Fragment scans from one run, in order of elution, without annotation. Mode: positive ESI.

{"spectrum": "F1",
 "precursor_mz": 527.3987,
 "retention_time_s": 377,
 "mz_values": [89.0596, 133.0862, 177.1125, 227.2011, 228.2046, 229.2066, 509.3694, 510.3721, 511.3752, 527.4000],
 "intensity_values": [0.033, 0.032, 0.017, 1.000, 0.144, 0.016, 0.158, 0.046, 0.011, 0.042]}

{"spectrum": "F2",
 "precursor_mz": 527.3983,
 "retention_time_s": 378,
 "mz_values": [89.0595, 133.0863, 177.1124, 227.2009, 228.2044, 229.2061, 331.1713, 509.3694, 510.3724, 527.3975],
 "intensity_values": [0.031, 0.034, 0.011, 1.000, 0.145, 0.014, 0.011, 0.131, 0.038, 0.045]}

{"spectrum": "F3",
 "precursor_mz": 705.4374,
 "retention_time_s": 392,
 "mz_values": [89.0594, 117.0731, 133.0860, 221.1417, 227.1998, 403.2767, 702.4404, 703.4263, 703.9194, 705.4379],
 "intensity_values": [0.083, 0.053, 0.051, 0.052, 0.087, 0.081, 0.094, 0.106, 0.055, 1.000]}

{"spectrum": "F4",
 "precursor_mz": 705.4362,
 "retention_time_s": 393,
 "mz_values": [89.0593, 131.0903, 133.0850, 171.1380, 201.1643, 587.3714, 643.3726, 644.3592, 703.4164, 705.4371],
 "intensity_values": [0.098, 0.074, 0.099, 0.098, 0.072, 0.072, 0.129, 0.067, 0.103, 1.000]}

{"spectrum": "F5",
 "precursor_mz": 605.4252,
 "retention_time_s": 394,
 "mz_values": [87.0447, 89.0653, 166.0927, 243.1496, 247.2090, 303.2353, 325.2731, 602.4716, 603.3766, 605.4269],
 "intensity_values": [0.063, 0.036, 0.032, 0.032, 0.045, 0.069, 0.045, 0.043, 0.049, 1.000]}

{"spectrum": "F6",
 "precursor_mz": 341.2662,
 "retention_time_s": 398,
 "mz_values": [79.0535, 83.0823, 164.1487, 172.0161, 220.2135, 248.0750, 256.2661, 282.2780, 295.8739, 341.2643],
 "intensity_values": [0.023, 0.021, 0.022, 0.021, 0.035, 0.033, 0.025, 0.021, 0.029, 1.000]}

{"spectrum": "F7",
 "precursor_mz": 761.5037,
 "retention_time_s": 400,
 "mz_values": [133.0860, 177.1142, 184.0743, 705.3853, 757.5530, 758.5037, 758.5479, 759.4553, 759.9885, 761.5033],
 "intensity_values": [0.050, 0.024, 0.022, 0.030, 0.036, 0.028, 0.024, 0.019, 0.023, 1.000]}

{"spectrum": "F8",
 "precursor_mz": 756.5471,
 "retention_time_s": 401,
 "mz_values": [307.2633, 325.2721, 453.2961, 513.3209, 633.3718, 693.3831, 694.3979, 753.4030, 754.4026, 756.5540],
 "intensity_values": [0.199, 0.181, 0.123, 0.140, 0.155, 0.160, 0.148, 1.000, 0.426, 0.273]}

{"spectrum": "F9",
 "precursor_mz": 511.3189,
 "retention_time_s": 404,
 "mz_values": [89.0595, 133.0847, 177.1137, 211.2093, 255.2318, 256.2364, 500.3235, 508.3006, 509.3056, 511.3170],
 "intensity_values": [0.065, 0.040, 0.056, 0.031, 0.638, 0.087, 0.038, 0.033, 0.037, 1.000]}

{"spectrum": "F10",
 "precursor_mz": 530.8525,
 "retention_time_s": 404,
 "mz_values": [89.0583, 133.0861, 177.1129, 188.1015, 254.1385, 255.2328, 256.2342, 276.1567, 529.3413, 530.8558],
 "intensity_values": [0.069, 0.101, 0.066, 0.051, 0.053, 1.000, 0.179, 0.071, 0.057, 0.117]}

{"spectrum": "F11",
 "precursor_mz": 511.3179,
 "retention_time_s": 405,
 "mz_values": [89.0587, 133.0856, 177.1126, 188.1047, 227.2006, 255.2324, 256.2353, 508.8413, 509.3286, 511.3174],
 "intensity_values": [0.062, 0.061, 0.057, 0.035, 0.026, 0.561, 0.084, 0.035, 0.034, 1.000]}

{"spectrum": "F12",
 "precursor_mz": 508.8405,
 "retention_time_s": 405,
 "mz_values": [89.0591, 133.0854, 177.1125, 188.1030, 227.1976, 255.2318, 256.2355, 498.3508, 507.2907, 508.8354],
 "intensity_values": [0.182, 0.089, 0.069, 0.052, 0.054, 1.000, 0.162, 0.044, 0.122, 0.059]}

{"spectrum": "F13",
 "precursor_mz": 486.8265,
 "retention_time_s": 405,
 "mz_values": [89.0591, 133.0847, 177.1104, 199.1341, 211.2046, 254.1411, 255.2311, 256.2336, 478.8083, 485.3106],
 "intensity_values": [0.121, 0.106, 0.047, 0.036, 0.033, 0.032, 1.000, 0.229, 0.033, 0.104]}

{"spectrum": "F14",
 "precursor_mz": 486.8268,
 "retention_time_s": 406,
 "mz_values": [81.0694, 89.0592, 95.0850, 133.0858, 166.0877, 210.1174, 232.1284, 255.2315, 256.2363, 478.3162],
 "intensity_values": [0.033, 0.091, 0.043, 0.110, 0.038, 0.064, 0.033, 1.000, 0.197, 0.048]}

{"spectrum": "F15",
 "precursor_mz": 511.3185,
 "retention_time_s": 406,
 "mz_values": [133.0885, 175.1317, 227.2003, 255.2305, 256.2338, 293.2079, 299.2681, 508.2900, 509.3131, 511.3165],
 "intensity_values": [0.058, 0.045, 0.149, 0.509, 0.135, 0.029, 0.030, 0.032, 0.067, 1.000]}

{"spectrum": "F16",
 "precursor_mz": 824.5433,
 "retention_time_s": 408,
 "mz_values": [255.2299, 256.2356, 595.3279, 820.5880, 824.5424],
 "intensity_values": [0.023, 0.028, 0.027, 0.019, 1.000]}

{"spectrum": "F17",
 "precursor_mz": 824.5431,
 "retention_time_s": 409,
 "mz_values": [255.2310, 256.2375, 595.3321, 820.5885, 824.5430],
 "intensity_values": [0.022, 0.015, 0.030, 0.023, 1.000]}

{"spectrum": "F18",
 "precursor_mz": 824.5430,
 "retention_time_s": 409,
 "mz_values": [255.2316, 256.2357, 595.3314, 820.5900, 824.5438],
 "intensity_values": [0.022, 0.020, 0.024, 0.023, 1.000]}

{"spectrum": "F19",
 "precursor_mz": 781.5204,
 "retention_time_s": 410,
 "mz_values": [551.3052, 779.5140, 781.5216],
 "intensity_values": [0.012, 1.000, 0.104]}

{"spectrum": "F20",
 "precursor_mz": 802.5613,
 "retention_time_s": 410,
 "mz_values": [89.0596, 133.0853, 177.1100, 221.1371, 255.2323, 256.2359, 309.1915, 353.2191, 387.3114, 802.5605],
 "intensity_values": [0.055, 0.078, 0.030, 0.017, 1.000, 0.157, 0.014, 0.014, 0.032, 0.061]}

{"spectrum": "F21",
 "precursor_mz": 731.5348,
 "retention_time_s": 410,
 "mz_values": [89.0590, 133.0858, 177.1120, 255.2323, 256.2361, 257.2386, 507.2786, 713.5048, 714.5097, 731.5352],
 "intensity_values": [0.056, 0.064, 0.028, 1.000, 0.175, 0.018, 0.027, 0.132, 0.045, 0.343]}

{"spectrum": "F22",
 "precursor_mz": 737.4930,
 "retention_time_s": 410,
 "mz_values": [507.2791, 735.4873, 737.4934],
 "intensity_values": [0.012, 1.000, 0.106]}

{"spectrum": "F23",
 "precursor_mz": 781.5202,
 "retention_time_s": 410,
 "mz_values": [551.3026, 779.5132, 781.5215],
 "intensity_values": [0.012, 1.000, 0.104]}

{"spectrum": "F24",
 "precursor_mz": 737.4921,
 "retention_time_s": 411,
 "mz_values": [507.2781, 735.4868, 737.4927],
 "intensity_values": [0.012, 1.000, 0.104]}

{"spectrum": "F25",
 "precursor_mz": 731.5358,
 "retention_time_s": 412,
 "mz_values": [89.0589, 133.0865, 177.1103, 255.2322, 256.2354, 257.2390, 507.2779, 713.5066, 714.5083, 731.5347],
 "intensity_values": [0.041, 0.073, 0.028, 1.000, 0.165, 0.021, 0.026, 0.082, 0.025, 0.185]}

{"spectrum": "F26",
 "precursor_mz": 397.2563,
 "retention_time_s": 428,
 "mz_values": [122.1077, 135.1215, 155.0036, 161.0557, 162.8897, 193.1122, 255.2319, 395.0509, 395.3629, 397.2575],
 "intensity_values": [0.063, 0.110, 0.105, 0.066, 0.083, 0.069, 0.091, 0.083, 0.212, 1.000]}

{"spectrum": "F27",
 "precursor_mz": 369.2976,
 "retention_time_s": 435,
 "mz_values": [107.0848, 159.1208, 217.2063, 228.0835, 284.8223, 328.8784, 369.2958],
 "intensity_values": [0.090, 0.053, 0.082, 0.058, 0.061, 0.061, 1.000]}

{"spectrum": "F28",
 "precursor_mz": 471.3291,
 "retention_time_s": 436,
 "mz_values": [81.0572, 111.1156, 135.1161, 147.0666, 155.1005, 159.1153, 199.0793, 250.9807, 346.6993, 471.3320],
 "intensity_values": [0.066, 0.043, 0.049, 0.049, 0.064, 0.052, 0.045, 0.056, 0.056, 1.000]}

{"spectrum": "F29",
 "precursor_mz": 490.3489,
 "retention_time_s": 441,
 "mz_values": [85.1007, 89.0601, 95.0855, 133.0840, 177.1118, 210.1150, 283.2631, 284.2665, 488.2935, 488.8015],
 "intensity_values": [0.033, 0.098, 0.034, 0.052, 0.059, 0.038, 1.000, 0.197, 0.113, 0.044]}

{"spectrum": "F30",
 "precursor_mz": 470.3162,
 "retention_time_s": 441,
 "mz_values": [89.0611, 95.0856, 109.1003, 131.0694, 133.0859, 239.2396, 283.2625, 284.2683, 285.2910, 470.3215],
 "intensity_values": [0.072, 0.049, 0.041, 0.041, 0.059, 0.056, 1.000, 0.236, 0.039, 0.115]}

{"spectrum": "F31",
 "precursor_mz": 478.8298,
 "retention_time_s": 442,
 "mz_values": [81.0694, 89.0595, 133.0856, 171.1357, 177.1098, 221.1371, 283.2630, 284.2648, 285.2717, 470.3251],
 "intensity_values": [0.035, 0.141, 0.147, 0.028, 0.128, 0.034, 1.000, 0.229, 0.030, 0.032]}

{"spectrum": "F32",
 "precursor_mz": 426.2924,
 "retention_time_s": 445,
 "mz_values": [133.0834, 137.1331, 149.0973, 155.0980, 157.0816, 239.2429, 240.2566, 283.2647, 284.2659, 424.3082],
 "intensity_values": [0.339, 0.127, 0.270, 0.138, 0.127, 0.275, 0.217, 1.000, 0.217, 0.201]}

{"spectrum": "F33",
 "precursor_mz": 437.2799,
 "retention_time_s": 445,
 "mz_values": [89.0583, 98.9838, 116.9928, 133.0857, 177.1073, 199.1630, 227.2072, 283.2581, 284.2718, 437.2823],
 "intensity_values": [0.091, 0.758, 0.078, 0.201, 0.167, 0.089, 0.107, 0.263, 0.177, 1.000]}

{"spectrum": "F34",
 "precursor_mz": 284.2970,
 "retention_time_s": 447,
 "mz_values": [85.0990, 88.0759, 97.0635, 123.1159, 149.1305, 213.1092, 265.2461, 273.1173, 284.2939],
 "intensity_values": [0.095, 0.063, 0.105, 0.056, 0.056, 0.084, 0.098, 0.112, 1.000]}

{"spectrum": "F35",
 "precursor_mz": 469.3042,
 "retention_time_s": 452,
 "mz_values": [126.0234, 133.0780, 145.1018, 147.1180, 154.1320, 283.2653, 307.2704, 330.1784, 362.7124, 466.5393],
 "intensity_values": [0.419, 0.265, 0.256, 0.282, 0.461, 0.598, 0.291, 0.248, 0.282, 1.000]}

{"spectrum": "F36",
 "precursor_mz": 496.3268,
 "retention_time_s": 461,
 "mz_values": [85.1002, 89.0568, 166.0937, 232.1285, 239.1272, 243.1448, 340.1738, 485.8351, 494.3918, 494.5634],
 "intensity_values": [0.451, 1.000, 0.976, 0.439, 0.427, 0.525, 0.415, 0.488, 0.451, 0.805]}

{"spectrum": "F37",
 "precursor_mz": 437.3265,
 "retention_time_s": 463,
 "mz_values": [98.9833, 116.9943, 133.0839, 164.9283, 204.1402, 227.2037, 270.0416, 429.4636, 435.3081, 437.3257],
 "intensity_values": [0.288, 0.036, 0.028, 0.023, 0.033, 0.051, 0.023, 0.026, 0.051, 1.000]}

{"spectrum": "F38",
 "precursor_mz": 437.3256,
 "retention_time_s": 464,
 "mz_values": [98.9840, 125.9844, 135.1193, 215.1618, 267.1653, 267.2063, 273.3199, 400.9579, 422.3930, 437.3237],
 "intensity_values": [0.286, 0.013, 0.026, 0.013, 0.021, 0.013, 0.014, 0.018, 0.015, 1.000]}

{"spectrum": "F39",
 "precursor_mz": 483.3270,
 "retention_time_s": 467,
 "mz_values": [81.0725, 117.0864, 188.1063, 195.1280, 228.2385, 334.2175, 351.2071, 481.3098, 481.3526, 483.3334],
 "intensity_values": [0.132, 0.102, 0.124, 0.088, 0.118, 0.088, 0.085, 0.118, 1.000, 0.610]}

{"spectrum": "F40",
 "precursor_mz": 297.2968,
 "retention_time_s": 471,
 "mz_values": [83.0839, 84.0807, 93.0722, 182.1517, 223.0232, 242.2912, 256.2638, 257.2676, 258.2761, 278.2276],
 "intensity_values": [0.061, 0.053, 0.057, 0.063, 0.044, 0.050, 1.000, 0.236, 0.057, 0.044]}

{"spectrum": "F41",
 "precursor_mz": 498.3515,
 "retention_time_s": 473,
 "mz_values": [89.0603, 133.0857, 177.1127, 311.2950, 312.2994, 495.3243, 495.8361, 496.3226, 496.8307, 498.3441],
 "intensity_values": [0.187, 0.208, 0.144, 1.000, 0.318, 0.153, 0.059, 0.050, 0.043, 0.100]}

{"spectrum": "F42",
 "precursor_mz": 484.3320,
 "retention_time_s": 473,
 "mz_values": [89.0592, 95.0845, 151.1475, 267.2691, 268.2740, 311.2940, 312.2967, 313.2979, 372.2111, 399.1845],
 "intensity_values": [0.046, 0.048, 0.046, 0.054, 0.067, 1.000, 0.183, 0.095, 0.047, 0.035]}

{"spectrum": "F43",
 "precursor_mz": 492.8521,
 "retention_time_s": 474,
 "mz_values": [87.0464, 89.0594, 123.1195, 124.0811, 133.0854, 177.1128, 267.2671, 297.2836, 311.2951, 312.2981],
 "intensity_values": [0.022, 0.174, 0.028, 0.034, 0.229, 0.053, 0.031, 0.032, 1.000, 0.153]}

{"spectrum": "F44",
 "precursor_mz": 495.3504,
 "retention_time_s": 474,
 "mz_values": [87.0428, 89.0591, 131.0708, 133.0855, 177.1121, 199.1243, 221.1384, 311.2952, 312.2976, 313.3009],
 "intensity_values": [0.038, 0.267, 0.035, 0.273, 0.163, 0.032, 0.083, 1.000, 0.314, 0.044]}

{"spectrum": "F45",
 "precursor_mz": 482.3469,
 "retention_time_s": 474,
 "mz_values": [95.0851, 123.1152, 134.0910, 144.0751, 166.0909, 267.2714, 311.2948, 312.2988, 313.3014, 480.2898],
 "intensity_values": [0.048, 0.065, 0.037, 0.033, 0.056, 0.109, 1.000, 0.218, 0.041, 0.033]}

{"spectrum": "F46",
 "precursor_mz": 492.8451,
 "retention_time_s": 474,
 "mz_values": [87.0458, 89.0588, 124.0799, 133.0856, 155.1015, 177.1132, 221.1347, 267.2682, 311.2941, 312.2999],
 "intensity_values": [0.024, 0.130, 0.041, 0.135, 0.018, 0.079, 0.038, 0.023, 1.000, 0.128]}

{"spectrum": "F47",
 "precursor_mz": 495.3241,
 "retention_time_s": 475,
 "mz_values": [89.0586, 133.0856, 177.1122, 199.1252, 221.1386, 267.2705, 311.2950, 312.2993, 313.3039, 495.3228],
 "intensity_values": [0.115, 0.146, 0.104, 0.018, 0.035, 0.033, 0.576, 0.124, 0.025, 1.000]}

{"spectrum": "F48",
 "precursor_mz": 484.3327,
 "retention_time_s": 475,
 "mz_values": [83.0854, 85.0989, 89.0578, 133.0866, 166.0883, 177.1081, 210.1167, 311.2943, 312.2974, 313.2979],
 "intensity_values": [0.032, 0.053, 0.106, 0.079, 0.046, 0.048, 0.032, 1.000, 0.275, 0.041]}

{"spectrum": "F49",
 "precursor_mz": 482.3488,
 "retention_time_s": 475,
 "mz_values": [89.0589, 95.0867, 133.0857, 177.1125, 210.1128, 267.2744, 311.2953, 312.2996, 463.4012, 480.8049],
 "intensity_values": [0.113, 0.028, 0.077, 0.031, 0.030, 0.032, 1.000, 0.253, 0.051, 0.027]}

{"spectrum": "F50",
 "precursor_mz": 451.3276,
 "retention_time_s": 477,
 "mz_values": [89.0584, 109.1034, 124.0823, 131.0731, 133.0864, 177.1145, 267.2624, 311.2936, 312.3022, 313.3061],
 "intensity_values": [0.146, 0.046, 0.053, 0.083, 0.327, 0.203, 0.061, 1.000, 0.177, 0.077]}

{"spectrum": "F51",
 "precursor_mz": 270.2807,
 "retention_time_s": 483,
 "mz_values": [80.9315, 97.1043, 210.1557, 270.2817],
 "intensity_values": [0.093, 0.067, 0.044, 1.000]}

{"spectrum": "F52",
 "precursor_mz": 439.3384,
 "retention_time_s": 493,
 "mz_values": [87.0446, 98.9839, 116.9961, 201.1118, 250.0096, 282.1339, 320.8107, 437.1978, 437.3307, 439.3428],
 "intensity_values": [0.060, 0.150, 0.036, 0.039, 0.034, 0.034, 0.033, 0.046, 0.132, 1.000]}

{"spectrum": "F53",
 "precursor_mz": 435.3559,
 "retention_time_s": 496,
 "mz_values": [98.9836, 111.1219, 116.9971, 139.0267, 147.1208, 197.0110, 232.9978, 247.0117, 267.1673, 433.3018],
 "intensity_values": [1.000, 0.047, 0.095, 0.039, 0.038, 0.044, 0.042, 0.039, 0.070, 0.149]}

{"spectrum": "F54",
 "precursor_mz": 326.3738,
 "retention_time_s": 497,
 "mz_values": [79.0527, 186.2238, 199.0787, 222.1372, 250.9859, 265.2488, 285.3007, 306.3171, 324.3235, 326.3773],
 "intensity_values": [0.051, 0.121, 0.051, 0.070, 0.047, 0.062, 0.055, 0.061, 0.100, 1.000]}

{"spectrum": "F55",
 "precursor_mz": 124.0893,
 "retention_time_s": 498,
 "mz_values": [83.0566, 97.1021, 124.0864],
 "intensity_values": [0.082, 0.082, 1.000]}

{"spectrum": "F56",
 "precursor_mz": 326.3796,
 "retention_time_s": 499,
 "mz_values": [83.0482, 186.2220, 225.0717, 275.2742, 284.2921, 324.3041, 326.3804],
 "intensity_values": [0.062, 0.078, 0.052, 0.057, 0.075, 0.071, 1.000]}

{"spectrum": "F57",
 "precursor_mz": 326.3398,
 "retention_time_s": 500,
 "mz_values": [81.0336, 88.0744, 98.9852, 133.0911, 153.1200, 265.1010, 283.2656, 284.2916, 324.3364, 326.3381],
 "intensity_values": [0.077, 0.070, 0.087, 0.112, 0.091, 0.077, 0.080, 0.150, 0.080, 1.000]}

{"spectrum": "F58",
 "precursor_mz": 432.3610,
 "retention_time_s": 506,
 "mz_values": [98.9840, 151.0790, 152.0844, 164.0867, 165.0805, 189.0946, 191.1066, 197.0087, 199.0048, 432.3592],
 "intensity_values": [0.968, 0.103, 0.231, 0.183, 0.119, 0.220, 1.000, 0.110, 0.091, 0.873]}

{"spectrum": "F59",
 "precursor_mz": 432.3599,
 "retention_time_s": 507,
 "mz_values": [89.0561, 98.9844, 109.1000, 136.0918, 151.0762, 164.0856, 191.1080, 197.0101, 203.1020, 432.3534],
 "intensity_values": [0.076, 1.000, 0.125, 0.082, 0.143, 0.243, 0.639, 0.108, 0.080, 0.571]}

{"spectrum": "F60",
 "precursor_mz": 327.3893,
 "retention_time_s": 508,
 "mz_values": [95.0909, 97.1043, 186.2222, 266.2793, 283.3245, 284.2937, 285.2391, 285.2993, 286.3114, 315.2293],
 "intensity_values": [0.053, 0.064, 0.245, 0.078, 0.104, 1.000, 0.060, 0.527, 0.147, 0.056]}

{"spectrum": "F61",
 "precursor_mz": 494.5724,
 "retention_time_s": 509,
 "mz_values": [98.9850, 123.0806, 133.0912, 134.0853, 207.1764, 239.1529, 296.0591, 341.3312, 491.4691, 494.5659],
 "intensity_values": [0.138, 0.115, 0.162, 0.108, 0.101, 0.168, 0.081, 0.084, 0.084, 1.000]}

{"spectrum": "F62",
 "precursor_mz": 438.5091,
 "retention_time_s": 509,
 "mz_values": [98.9845, 129.0700, 142.0904, 155.1474, 363.2301, 366.2476, 390.2787, 418.2914, 422.4363, 438.5051],
 "intensity_values": [1.000, 0.076, 0.122, 0.132, 0.089, 0.079, 0.096, 0.106, 0.083, 0.497]}

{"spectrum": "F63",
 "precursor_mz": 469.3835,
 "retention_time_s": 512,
 "mz_values": [126.0225, 149.1344, 280.1820, 453.8123, 466.5353, 467.3347, 467.4110, 467.5310, 467.8122, 469.3862],
 "intensity_values": [0.040, 0.048, 0.042, 0.039, 0.237, 0.502, 0.035, 0.229, 0.039, 1.000]}

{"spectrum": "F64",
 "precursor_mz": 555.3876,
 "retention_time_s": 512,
 "mz_values": [86.0606, 87.0620, 124.1017, 185.1348, 223.0679, 227.2007, 349.2735, 523.4819, 553.5225, 555.3942],
 "intensity_values": [0.070, 0.051, 0.058, 0.056, 0.060, 0.121, 0.048, 0.048, 0.047, 1.000]}

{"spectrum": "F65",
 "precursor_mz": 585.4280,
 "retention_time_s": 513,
 "mz_values": [81.0303, 117.0900, 166.1368, 227.2005, 228.2049, 283.2637, 311.2932, 312.2973, 558.0134, 585.4304],
 "intensity_values": [0.277, 0.195, 0.167, 1.000, 0.160, 0.164, 0.258, 0.255, 0.170, 0.792]}

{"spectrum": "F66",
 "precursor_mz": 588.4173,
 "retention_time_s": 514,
 "mz_values": [87.0416, 89.0601, 115.1096, 133.0852, 175.1322, 227.2002, 228.2050, 311.2942, 585.4355, 586.4205],
 "intensity_values": [0.062, 0.126, 0.080, 0.062, 0.139, 1.000, 0.165, 0.306, 0.190, 0.086]}

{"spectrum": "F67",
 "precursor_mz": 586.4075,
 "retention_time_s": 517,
 "mz_values": [115.1111, 117.0906, 171.1385, 173.1245, 175.1304, 227.1993, 228.2007, 230.1615, 420.3201, 586.4112],
 "intensity_values": [0.748, 1.000, 0.194, 0.219, 0.219, 0.937, 0.340, 0.209, 0.233, 0.219]}

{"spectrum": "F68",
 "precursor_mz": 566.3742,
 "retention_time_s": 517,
 "mz_values": [117.0520, 117.0918, 227.2024, 228.2060, 282.2785, 283.2613, 310.3108, 311.2946, 564.4047, 566.3725],
 "intensity_values": [0.063, 0.100, 0.741, 0.089, 0.194, 0.063, 0.133, 0.154, 0.076, 1.000]}

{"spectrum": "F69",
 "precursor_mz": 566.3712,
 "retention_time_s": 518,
 "mz_values": [133.0837, 199.1294, 199.1709, 227.2004, 228.2052, 271.2427, 282.2778, 310.3117, 564.4040, 566.3729],
 "intensity_values": [0.031, 0.035, 0.055, 0.299, 0.041, 0.032, 0.078, 0.073, 0.039, 1.000]}

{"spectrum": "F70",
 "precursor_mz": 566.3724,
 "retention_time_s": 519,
 "mz_values": [101.0974, 117.0932, 227.1994, 282.2812, 283.2633, 299.3037, 310.3126, 563.3843, 563.8956, 566.3740],
 "intensity_values": [0.049, 0.069, 0.140, 0.114, 0.065, 0.080, 0.134, 0.060, 0.071, 1.000]}

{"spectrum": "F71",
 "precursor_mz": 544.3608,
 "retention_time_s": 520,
 "mz_values": [97.0631, 108.0776, 117.0925, 199.1726, 227.1985, 227.2472, 228.2045, 233.1723, 541.3620, 544.3624],
 "intensity_values": [0.046, 0.041, 0.071, 0.053, 0.237, 0.045, 0.069, 0.069, 0.129, 1.000]}

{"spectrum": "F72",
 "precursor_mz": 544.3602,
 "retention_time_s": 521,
 "mz_values": [159.1188, 199.1767, 227.2017, 233.1681, 236.1637, 313.1989, 505.3274, 541.3801, 542.3696, 544.3633],
 "intensity_values": [0.058, 0.075, 0.100, 0.074, 0.064, 0.061, 0.079, 0.064, 0.074, 1.000]}

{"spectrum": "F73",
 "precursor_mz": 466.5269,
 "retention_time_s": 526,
 "mz_values": [89.0576, 153.0512, 225.0384, 226.0451, 227.1985, 240.7264, 277.2495, 300.0638, 450.4549, 464.2961],
 "intensity_values": [0.683, 0.634, 0.634, 0.634, 0.707, 0.634, 0.732, 1.000, 0.683, 0.781]}

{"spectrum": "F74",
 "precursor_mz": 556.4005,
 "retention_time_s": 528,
 "mz_values": [87.0462, 117.0894, 166.1266, 175.1345, 186.1252, 215.1473, 233.1753, 244.1662, 553.4064, 554.4117],
 "intensity_values": [0.180, 1.000, 0.204, 0.725, 0.189, 0.180, 0.269, 0.169, 0.994, 0.450]}

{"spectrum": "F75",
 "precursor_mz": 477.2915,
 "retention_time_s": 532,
 "mz_values": [98.9837, 147.1251, 253.0446, 267.1750, 309.1065, 365.1676, 421.2326, 422.2262, 435.3640, 477.2932],
 "intensity_values": [1.000, 0.062, 0.073, 0.163, 0.065, 0.078, 0.102, 0.069, 0.249, 0.062]}

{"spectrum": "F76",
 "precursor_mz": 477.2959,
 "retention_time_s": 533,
 "mz_values": [98.9838, 99.0804, 116.9956, 171.0176, 253.0417, 267.1699, 307.1095, 365.1713, 435.3633, 436.3624],
 "intensity_values": [1.000, 0.039, 0.128, 0.043, 0.052, 0.275, 0.051, 0.107, 0.203, 0.078]}

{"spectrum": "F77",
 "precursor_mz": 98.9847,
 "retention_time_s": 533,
 "mz_values": [80.9749, 98.9835],
 "intensity_values": [0.076, 1.000]}

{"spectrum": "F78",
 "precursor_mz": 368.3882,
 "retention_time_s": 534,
 "mz_values": [144.1318, 183.1850, 189.1585, 324.3218, 349.3219, 350.3239, 366.2399, 366.2946, 366.3271, 366.3729],
 "intensity_values": [0.463, 1.000, 0.373, 0.388, 0.866, 0.985, 0.433, 0.388, 0.358, 0.388]}

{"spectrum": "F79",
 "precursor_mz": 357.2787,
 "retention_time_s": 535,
 "mz_values": [93.0720, 123.1175, 191.1448, 221.1482, 227.1992, 239.1089, 247.1683, 340.2682, 355.2430, 357.2753],
 "intensity_values": [0.094, 0.094, 0.139, 0.100, 0.112, 0.100, 0.139, 0.130, 0.103, 1.000]}

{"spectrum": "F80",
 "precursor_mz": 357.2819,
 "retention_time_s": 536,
 "mz_values": [98.1051, 107.0824, 147.1167, 163.1209, 189.1637, 247.1756, 260.1028, 355.2386, 355.3090, 357.2794],
 "intensity_values": [0.076, 0.087, 0.107, 0.109, 0.115, 0.109, 0.101, 0.104, 0.123, 1.000]}

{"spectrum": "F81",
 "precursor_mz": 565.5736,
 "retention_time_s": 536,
 "mz_values": [117.0892, 175.1358, 282.2793, 283.2811, 309.3281, 310.3115, 311.3132, 562.3209, 562.3895, 563.3777],
 "intensity_values": [0.124, 0.240, 0.918, 0.227, 0.135, 1.000, 0.253, 0.097, 0.107, 0.122]}

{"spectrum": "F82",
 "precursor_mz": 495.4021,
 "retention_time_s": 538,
 "mz_values": [98.9843, 99.0099, 121.0119, 193.0468, 257.1060, 267.1696, 269.2890, 435.3645, 457.3417, 493.5481],
 "intensity_values": [1.000, 0.116, 0.079, 0.082, 0.113, 0.439, 0.088, 0.159, 0.238, 0.235]}

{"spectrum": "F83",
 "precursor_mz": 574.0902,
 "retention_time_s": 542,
 "mz_values": [81.0308, 87.0422, 117.0903, 146.1156, 175.1347, 186.1266, 215.1479, 233.1792, 571.4172, 572.4269],
 "intensity_values": [0.271, 0.209, 1.000, 0.497, 0.585, 0.376, 0.248, 0.719, 0.582, 0.193]}

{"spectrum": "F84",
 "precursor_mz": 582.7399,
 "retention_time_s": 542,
 "mz_values": [186.1218, 227.2007, 244.1649, 255.2299, 280.2668, 282.2785, 323.3040, 342.3148, 580.3860, 580.8837],
 "intensity_values": [0.552, 0.255, 0.199, 0.281, 0.193, 0.157, 0.154, 0.154, 1.000, 0.621]}

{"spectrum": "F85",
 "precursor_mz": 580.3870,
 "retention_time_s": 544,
 "mz_values": [117.0893, 215.1414, 227.2024, 233.1764, 255.2340, 282.2772, 310.3089, 324.2924, 577.5392, 580.3905],
 "intensity_values": [0.214, 0.112, 0.115, 0.090, 0.124, 0.102, 0.109, 0.130, 0.087, 1.000]}

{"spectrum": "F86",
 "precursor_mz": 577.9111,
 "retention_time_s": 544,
 "mz_values": [81.0274, 87.0450, 117.0899, 175.1298, 186.1224, 233.1733, 244.1638, 255.2309, 331.2215, 575.3762],
 "intensity_values": [0.177, 0.200, 1.000, 0.367, 0.321, 0.211, 0.167, 0.349, 0.204, 0.257]}

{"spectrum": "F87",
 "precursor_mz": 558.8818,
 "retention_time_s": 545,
 "mz_values": [90.0616, 117.0917, 124.0883, 146.1107, 227.1953, 255.2339, 282.2790, 515.3148, 557.3713, 558.8812],
 "intensity_values": [0.137, 0.174, 0.243, 0.137, 0.246, 0.277, 0.167, 0.133, 0.219, 1.000]}

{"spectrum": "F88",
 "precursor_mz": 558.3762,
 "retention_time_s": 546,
 "mz_values": [87.0448, 117.0919, 124.0872, 185.0334, 261.0696, 356.1808, 503.3308, 555.9168, 556.3750, 558.3715],
 "intensity_values": [0.773, 0.214, 0.660, 0.182, 0.251, 0.321, 0.302, 0.201, 0.226, 1.000]}

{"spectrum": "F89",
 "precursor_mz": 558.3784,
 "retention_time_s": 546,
 "mz_values": [87.0434, 98.9854, 124.0884, 207.2068, 227.1961, 255.2308, 352.2376, 515.3280, 556.3959, 558.3766],
 "intensity_values": [0.202, 0.118, 0.322, 0.090, 0.114, 0.090, 0.080, 0.090, 0.193, 1.000]}

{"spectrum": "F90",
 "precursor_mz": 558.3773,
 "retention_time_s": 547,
 "mz_values": [84.0441, 87.0422, 117.0714, 124.0892, 175.1341, 255.2283, 357.2829, 407.3073, 556.3659, 558.3745],
 "intensity_values": [0.159, 0.489, 0.141, 0.723, 0.150, 0.163, 0.806, 0.150, 0.260, 1.000]}

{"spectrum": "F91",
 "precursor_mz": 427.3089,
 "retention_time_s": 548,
 "mz_values": [115.0743, 129.9426, 151.1520, 165.1022, 191.1017, 192.0782, 319.2978, 381.2687, 381.3358, 413.3207],
 "intensity_values": [0.551, 0.980, 0.755, 0.776, 0.980, 0.510, 0.633, 1.000, 0.817, 0.612]}

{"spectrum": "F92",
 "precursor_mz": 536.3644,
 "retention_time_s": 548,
 "mz_values": [87.0462, 99.0800, 117.0882, 173.1323, 198.9091, 225.0331, 255.2151, 281.2950, 282.2787, 283.2876],
 "intensity_values": [0.137, 0.107, 0.128, 0.143, 0.357, 0.128, 0.113, 0.149, 1.000, 0.298]}

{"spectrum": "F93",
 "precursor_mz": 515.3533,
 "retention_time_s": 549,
 "mz_values": [84.0449, 85.0884, 98.9833, 133.0932, 167.0714, 177.1248, 227.2050, 283.2762, 513.5115, 515.3566],
 "intensity_values": [0.083, 0.043, 0.312, 0.040, 0.045, 0.045, 0.050, 0.051, 0.073, 1.000]}

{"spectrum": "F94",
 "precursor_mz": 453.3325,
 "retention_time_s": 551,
 "mz_values": [98.9675, 98.9827, 123.1164, 139.0698, 187.0381, 203.1288, 267.1718, 433.4186, 435.3643, 453.3371],
 "intensity_values": [0.079, 0.132, 0.089, 0.077, 0.392, 0.065, 0.082, 0.091, 0.079, 1.000]}

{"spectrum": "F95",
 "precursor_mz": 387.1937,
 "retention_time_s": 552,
 "mz_values": [97.0602, 146.0680, 150.1386, 252.9996, 255.2014, 339.3370, 341.1935, 385.2193, 385.2606, 387.1957],
 "intensity_values": [0.065, 0.054, 0.067, 0.037, 0.044, 0.123, 0.137, 0.098, 0.225, 1.000]}

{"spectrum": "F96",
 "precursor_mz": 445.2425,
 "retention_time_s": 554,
 "mz_values": [141.1694, 149.0272, 165.0882, 208.9084, 295.1966, 323.1255, 431.9660, 442.3336, 443.3340, 445.2388],
 "intensity_values": [0.147, 0.170, 0.104, 0.078, 0.112, 0.141, 0.101, 0.107, 0.377, 1.000]}

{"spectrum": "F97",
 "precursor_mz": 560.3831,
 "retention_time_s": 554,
 "mz_values": [87.0458, 109.1064, 124.0841, 125.0988, 282.2812, 299.3098, 310.3134, 515.3310, 516.3310, 557.5259],
 "intensity_values": [0.305, 0.291, 1.000, 0.334, 0.624, 0.305, 0.433, 0.319, 0.312, 0.298]}

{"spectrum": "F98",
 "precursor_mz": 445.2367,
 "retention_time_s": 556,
 "mz_values": [93.0691, 111.0436, 203.1111, 215.0948, 290.2933, 371.2303, 399.2414, 400.2325, 443.3322, 445.2421],
 "intensity_values": [0.055, 0.055, 0.061, 0.055, 0.053, 0.057, 0.099, 0.077, 0.489, 1.000]}

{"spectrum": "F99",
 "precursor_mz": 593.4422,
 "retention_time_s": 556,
 "mz_values": [81.0323, 87.0432, 108.0859, 117.0901, 175.1330, 186.1311, 204.1541, 215.1444, 233.1747, 310.3069],
 "intensity_values": [0.147, 0.259, 0.137, 1.000, 0.586, 0.182, 0.186, 0.255, 0.329, 0.227]}

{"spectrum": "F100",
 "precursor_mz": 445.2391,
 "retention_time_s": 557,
 "mz_values": [141.1683, 149.1337, 207.1382, 290.2874, 389.7709, 400.2386, 443.2562, 443.2926, 443.3337, 445.2371],
 "intensity_values": [0.100, 0.086, 0.079, 0.089, 0.124, 0.113, 0.158, 0.103, 1.000, 0.735]}

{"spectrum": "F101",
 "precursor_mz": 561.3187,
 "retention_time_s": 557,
 "mz_values": [124.0882, 145.0844, 282.2819, 299.3044, 309.3282, 310.3130, 515.3185, 558.4437, 559.3807, 559.5161],
 "intensity_values": [0.409, 0.088, 0.738, 0.243, 0.105, 0.838, 0.108, 0.096, 1.000, 0.164]}

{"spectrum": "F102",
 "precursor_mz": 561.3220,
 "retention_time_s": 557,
 "mz_values": [124.0847, 175.1376, 234.1568, 282.2808, 310.3091, 327.3311, 515.3020, 559.3839, 559.5312, 561.3280],
 "intensity_values": [0.094, 0.081, 0.085, 0.681, 0.915, 0.106, 0.137, 1.000, 0.152, 0.960]}

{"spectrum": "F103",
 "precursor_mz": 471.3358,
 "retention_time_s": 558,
 "mz_values": [98.9831, 283.2635, 361.1905, 373.2570, 410.1171, 427.2712, 451.3810, 463.7458, 468.5422, 469.3140],
 "intensity_values": [0.708, 0.396, 0.562, 0.583, 0.542, 1.000, 0.708, 0.417, 0.812, 0.771]}

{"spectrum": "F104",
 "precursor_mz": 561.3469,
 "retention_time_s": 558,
 "mz_values": [87.0458, 124.0884, 281.3018, 282.2786, 309.3217, 310.3086, 327.3393, 515.3171, 559.3812, 559.5312],
 "intensity_values": [0.141, 0.135, 0.165, 1.000, 0.135, 0.824, 0.181, 0.178, 0.700, 0.251]}

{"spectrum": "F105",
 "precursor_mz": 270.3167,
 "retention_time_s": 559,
 "mz_values": [147.0468, 190.9054, 231.1057, 254.1529, 270.3190],
 "intensity_values": [0.064, 0.070, 0.056, 0.061, 1.000]}

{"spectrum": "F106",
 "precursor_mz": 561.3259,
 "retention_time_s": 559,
 "mz_values": [124.0868, 281.3033, 282.2791, 310.3094, 457.2704, 515.3275, 515.9607, 559.3805, 559.5093, 561.3253],
 "intensity_values": [0.137, 0.259, 1.000, 0.613, 0.101, 0.115, 0.097, 0.784, 0.144, 0.896]}

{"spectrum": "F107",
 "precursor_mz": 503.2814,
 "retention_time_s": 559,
 "mz_values": [87.0414, 123.1184, 166.0386, 171.0301, 227.2313, 457.2750, 501.3532, 501.3866, 501.4288, 503.2845],
 "intensity_values": [0.067, 0.063, 0.073, 0.067, 0.133, 0.067, 0.127, 0.130, 0.083, 1.000]}

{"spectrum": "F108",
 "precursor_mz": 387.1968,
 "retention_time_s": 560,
 "mz_values": [136.0485, 142.0205, 339.3394, 341.1956, 367.2439, 371.2082, 384.3188, 385.2591, 385.3390, 387.1984],
 "intensity_values": [0.108, 0.100, 0.083, 0.072, 0.064, 0.061, 0.072, 0.395, 0.075, 1.000]}

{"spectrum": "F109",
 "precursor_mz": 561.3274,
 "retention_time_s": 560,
 "mz_values": [108.0847, 124.0870, 263.1225, 282.2787, 310.3105, 327.3346, 546.8781, 559.3882, 559.5214, 561.3228],
 "intensity_values": [0.083, 0.238, 0.073, 0.703, 0.650, 0.128, 0.071, 1.000, 0.152, 0.921]}

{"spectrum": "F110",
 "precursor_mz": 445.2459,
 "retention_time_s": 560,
 "mz_values": [97.0276, 116.9948, 117.0863, 133.0656, 149.0233, 181.1208, 399.2321, 429.0426, 443.2507, 443.3001],
 "intensity_values": [0.296, 0.261, 0.217, 0.252, 0.200, 0.200, 1.000, 0.235, 0.209, 0.731]}

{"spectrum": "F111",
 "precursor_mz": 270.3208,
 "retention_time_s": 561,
 "mz_values": [85.1049, 97.1017],
 "intensity_values": [0.976, 1.000]}

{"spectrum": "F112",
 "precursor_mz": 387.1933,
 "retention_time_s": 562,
 "mz_values": [98.0688, 160.0631, 195.1463, 339.3421, 341.1804, 371.2195, 385.2562, 385.2977, 385.3456, 387.1979],
 "intensity_values": [0.075, 0.070, 0.077, 0.094, 0.087, 0.077, 0.374, 0.183, 0.113, 1.000]}

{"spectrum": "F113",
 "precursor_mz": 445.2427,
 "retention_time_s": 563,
 "mz_values": [167.0384, 223.0862, 299.0569, 341.1871, 400.2369, 443.2057, 443.2585, 443.2961, 443.3343, 445.2412],
 "intensity_values": [0.063, 0.056, 0.058, 0.086, 0.058, 0.061, 0.066, 0.137, 0.185, 1.000]}

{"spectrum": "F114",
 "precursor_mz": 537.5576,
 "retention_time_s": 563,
 "mz_values": [87.0424, 99.0802, 197.9250, 281.2934, 282.2790, 283.2843, 284.2946, 299.3032, 309.1077, 534.5536],
 "intensity_values": [0.235, 0.074, 0.082, 0.131, 1.000, 0.186, 0.097, 0.205, 0.074, 0.094]}

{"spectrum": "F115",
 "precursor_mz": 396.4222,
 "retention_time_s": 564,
 "mz_values": [175.0160, 209.1891, 239.1497, 249.2659, 267.0297, 285.1292, 293.1894, 353.2241, 394.2326, 396.4222],
 "intensity_values": [0.040, 0.040, 0.038, 0.043, 0.041, 0.057, 0.051, 0.051, 0.049, 1.000]}

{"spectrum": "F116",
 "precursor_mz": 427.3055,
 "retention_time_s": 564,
 "mz_values": [83.0854, 165.0883, 177.0282, 201.1681, 228.9935, 240.9840, 320.3088, 411.3159, 425.3538, 427.3032],
 "intensity_values": [0.149, 0.074, 0.052, 0.065, 0.110, 0.091, 0.058, 0.065, 0.052, 1.000]}

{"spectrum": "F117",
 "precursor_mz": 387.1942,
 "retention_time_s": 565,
 "mz_values": [79.0563, 83.0823, 109.0623, 162.9782, 177.1342, 283.1477, 339.3462, 385.2569, 385.3448, 387.1996],
 "intensity_values": [0.087, 0.084, 0.141, 0.084, 0.120, 0.117, 0.162, 0.480, 0.162, 1.000]}

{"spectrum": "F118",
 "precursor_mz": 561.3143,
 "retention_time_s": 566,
 "mz_values": [124.0862, 237.2585, 282.2756, 299.3068, 310.3108, 327.3378, 457.2708, 559.3826, 559.5135, 559.5558],
 "intensity_values": [0.295, 0.062, 0.225, 0.091, 0.581, 0.105, 0.062, 1.000, 0.218, 0.087]}

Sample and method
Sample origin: Homo sapiens
MS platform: maXis impact HD
Study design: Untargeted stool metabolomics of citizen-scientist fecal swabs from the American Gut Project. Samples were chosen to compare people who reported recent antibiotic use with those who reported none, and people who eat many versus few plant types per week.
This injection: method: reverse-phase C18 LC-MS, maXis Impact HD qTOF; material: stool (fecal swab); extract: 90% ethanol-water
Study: American Gut Phase 1 - Metabolomics
